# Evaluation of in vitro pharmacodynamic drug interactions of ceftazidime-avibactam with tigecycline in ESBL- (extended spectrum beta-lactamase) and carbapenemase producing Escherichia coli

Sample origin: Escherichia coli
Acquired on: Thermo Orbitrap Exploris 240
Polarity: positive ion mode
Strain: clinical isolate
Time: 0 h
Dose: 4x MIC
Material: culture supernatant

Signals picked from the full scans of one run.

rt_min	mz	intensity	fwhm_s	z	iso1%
10.76	288.2163	7.2e5	12	-	-
10.77	72.0806	3.5e6	6	1	6
10.77	203.1501	1.8e6	11	-	-
10.79	290.1233	6.8e5	11	-	-
10.80	104.0705	3.2e6	28	-	-
10.80	603.3337	2.4e6	7	1	29
10.80	372.2368	8.2e5	9	-	-
10.80	467.2606	7.8e5	8	1	23
10.82	274.1872	4.3e6	9	1	14
10.82	84.0806	6.2e5	13	-	-
10.82	84.0441	5.0e5	5	-	-
10.83	175.1188	5.0e5	18	-	-
10.85	330.1768	2.0e6	6	1	15
10.85	428.2610	1.4e6	7	1	23
10.85	389.1187	7.1e5	6	-	-
10.85	744.3507	6.0e5	6	1	29
10.85	87.0996	5.2e5	34	-	-
10.86	72.0806	3.7e6	13	-	-
10.86	403.2295	9.1e5	7	1	22
10.86	414.1979	8.9e5	9	1	25
10.86	562.2710	5.1e5	7	-	-
10.88	457.2400	4.2e6	5	1	18
10.88	346.1830	1.6e6	5	-	-
10.88	290.2093	1.1e6	9	-	-
10.88	359.2399	6.6e5	6	-	-
10.89	373.1828	7.1e5	10	-	-
10.91	343.1720	2.3e6	6	1	20
10.91	148.0649	1.9e6	5	-	-
10.91	148.0843	8.5e5	5	-	-
10.91	130.0524	6.6e5	11	-	-
10.91	148.0669	5.3e5	8	-	-
10.92	267.1006	5.0e6	9	-	-
10.92	131.0336	1.4e6	8	-	-
10.92	297.1076	1.1e6	6	-	-
10.94	218.1245	4.1e6	7	1	7
10.94	70.0649	3.3e6	4	-	-
10.94	288.1929	1.6e6	9	-	-
10.94	556.3193	1.1e6	10	1	40
10.94	85.0282	8.5e5	7	-	-
10.94	301.1500	4.9e5	5	-	-
10.96	451.2656	5.9e5	7	1	24
10.96	230.1497	5.2e5	7	-	-
10.97	131.0530	5.1e6	8	-	-
10.97	148.0644	2.1e6	6	-	-
10.97	84.0791	1.3e6	7	-	-
10.97	153.0770	1.2e6	8	-	-
10.97	476.2821	1.2e6	8	1	32
10.97	148.0356	1.1e6	9	-	-
10.97	295.1780	8.5e5	6	-	-
10.99	244.1290	1.3e6	7	-	-
10.99	84.0805	1.2e6	4	-	-
10.99	502.2977	7.2e5	12	1	31
10.99	228.4165	6.9e5	9	-	-
10.99	277.1544	5.6e5	7	-	-
11.00	243.1701	5.8e6	6	1	14
11.00	70.0650	4.6e6	8	-	-
11.00	261.1938	3.4e6	6	1	10
11.00	129.1021	2.0e6	6	-	-
11.00	519.3859	1.5e6	4	-	-
11.00	84.0796	1.3e6	4	-	-
11.00	299.0999	9.2e5	18	-	-
11.00	65.0496	7.5e5	6	-	-
11.02	120.0806	1.7e6	133	-	-
11.02	428.2612	1.4e6	8	1	24
11.02	282.1786	9.2e5	6	-	-
11.02	416.1773	6.8e5	6	-	-
11.03	177.0868	2.0e6	7	-	-
11.03	74.0599	1.4e6	32	-	-
11.03	361.7005	1.1e6	8	2	52
11.03	456.2085	9.4e5	15	1	31
11.03	246.1811	8.6e5	6	-	-
11.03	515.2704	5.0e5	8	-	-
11.05	72.0806	3.3e6	6	-	-
11.05	376.1711	1.6e6	8	-	-
11.05	748.3720	7.7e5	6	1	36
11.05	546.2403	5.2e5	6	-	-
11.05	566.7737	5.1e5	18	-	-
11.06	499.2981	4.1e6	6	1	21
11.06	150.0581	3.0e6	8	-	-
11.06	343.2337	2.0e6	27	1	19
11.06	488.3074	1.7e6	7	1	23
11.06	415.1933	1.5e6	6	1	19
11.06	442.2293	9.5e5	6	1	20
11.06	737.3567	8.4e5	7	1	45
11.08	409.2442	5.2e6	7	1	23
11.08	118.0861	4.2e6	8	-	-
11.08	260.1604	1.9e6	7	1	11
11.08	514.2977	8.3e5	9	1	30
11.08	612.3454	8.0e5	9	1	41
11.08	568.2717	7.9e5	18	-	-
11.08	584.2666	7.4e5	10	1	27
11.08	201.0868	6.1e5	6	-	-
11.09	458.2969	2.5e6	7	1	22
11.09	362.1555	1.1e6	6	1	15
11.09	203.1388	9.5e5	13	-	-
11.09	388.1713	5.8e5	8	-	-
11.09	559.3806	4.9e5	10	1	32
11.11	302.1707	4.3e6	8	1	13
11.11	331.2337	3.9e6	8	1	17
11.11	485.3077	1.2e6	8	1	21
11.11	543.2402	8.2e5	12	1	25
11.11	189.0868	6.7e5	7	-	-
11.11	368.1473	6.6e5	10	-	-
11.13	319.1397	4.8e6	9	1	15
11.13	618.3235	2.7e6	13	1	36
11.13	354.1149	1.7e6	7	1	12
11.13	343.1609	1.6e6	19	1	20
11.13	446.2428	1.5e6	12	1	17
11.13	610.2819	1.4e6	29	1	29
11.13	324.1185	6.4e5	9	1	16
11.14	412.1712	4.4e6	7	1	21
11.14	90.0548	2.4e6	3	-	-
11.14	499.2506	1.3e6	8	1	18
11.14	423.2599	6.3e5	7	1	28
11.16	190.1185	2.7e6	7	1	9
11.16	446.7351	2.5e6	12	2	47
11.17	150.0581	3.0e6	7	-	-
11.17	389.2392	1.4e6	8	1	17
11.17	354.1769	7.1e5	8	-	-
11.17	173.0919	6.5e5	7	-	-
11.17	231.0974	4.9e5	15	-	-
11.19	86.0963	6.2e6	57	-	-
11.19	72.0806	3.5e6	11	-	-
11.20	242.1861	1.8e6	10	1	15
11.20	390.2113	1.8e6	11	2	41
11.20	603.3338	1.8e6	15	1	28
11.20	625.2933	5.3e5	12	1	45
11.22	288.2109	1.3e6	7	-	-
11.22	282.1787	5.7e5	8	-	-
11.22	288.2163	5.1e5	8	-	-
11.24	375.2235	3.5e6	7	1	15
11.24	274.2124	2.4e6	8	1	15
11.24	575.3980	5.3e5	6	-	-
11.25	289.2000	3.2e6	7	1	6
11.27	376.1711	3.3e6	8	1	14
11.27	604.2816	1.0e6	7	1	33
11.27	690.4020	7.0e5	8	1	41
11.27	369.2494	5.0e5	20	-	-
11.28	201.0868	3.3e6	6	1	8
11.28	387.1871	1.6e6	12	1	18
11.28	225.1232	9.1e5	10	1	9
11.30	70.0650	3.9e6	3	-	-
11.30	90.0548	2.6e6	11	-	-
11.30	313.1743	2.4e6	9	2	31
11.31	625.3406	5.4e6	9	1	30
11.31	118.0861	4.3e6	34	-	-
11.31	342.1769	3.8e6	8	1	15
11.31	72.0806	3.5e6	22	-	-
11.31	150.0582	3.0e6	22	-	-
11.31	317.2180	1.7e6	8	-	-
11.31	106.0497	1.3e6	78	-	-
11.33	70.0650	4.1e6	7	-	-
11.33	104.0705	2.9e6	19	-	-
11.33	207.0974	2.5e6	7	-	-
11.33	189.0868	9.4e5	6	-	-
11.33	240.0979	8.9e5	6	1	12
11.33	665.3608	6.3e5	8	1	31
11.33	223.0745	5.6e5	8	-	-
11.34	334.1795	1.7e6	7	2	28
11.34	330.2020	7.4e5	8	1	18
11.34	388.1824	7.3e5	13	1	19
11.34	410.1643	5.6e5	6	-	-
11.36	601.3407	1.8e6	7	1	28
11.36	375.2058	1.6e6	11	1	22
11.36	584.3393	1.4e6	10	1	29
11.36	746.3819	1.2e6	9	1	39
11.36	321.1919	9.2e5	12	2	35
11.37	70.0650	3.7e6	4	-	-
11.37	440.2375	9.3e5	17	-	-
11.37	255.1338	5.9e5	10	-	-
11.37	156.1493	5.7e5	13	-	-
11.37	472.2034	5.5e5	11	1	23
11.39	375.2348	9.7e5	8	-	-
11.39	177.0868	8.1e5	6	-	-
11.40	558.3239	2.9e6	6	1	25
11.40	486.2918	1.7e6	8	1	29
11.40	218.1134	1.5e6	6	1	12
11.40	241.0793	1.3e6	6	1	11
11.40	641.3759	1.2e6	13	1	35
11.40	451.2297	6.6e5	8	1	27
11.42	320.1450	7.9e5	7	1	22
11.43	256.1424	5.8e5	8	-	-
11.43	501.2300	5.7e5	12	1	20
11.43	440.7393	5.0e5	14	2	31
11.45	156.0766	7.3e5	11	-	-
11.45	417.2452	5.9e5	15	-	-
11.45	277.1269	5.6e5	12	-	-
11.47	237.1344	5.7e5	10	1	22
11.47	600.2615	5.5e5	9	1	24
11.48	403.2298	4.0e6	8	1	16
11.48	376.1712	8.4e5	6	1	18
11.48	408.2220	7.0e5	9	2	33
11.48	129.1021	6.5e5	11	-	-
11.48	558.2510	5.0e5	8	1	19
11.50	476.2824	5.0e6	7	1	24
11.50	356.1926	6.9e5	14	1	29
11.50	517.2248	6.3e5	10	1	26
11.51	440.1660	9.5e5	6	1	20
11.51	259.1289	7.5e5	7	1	15
11.51	402.2457	6.6e5	13	1	20
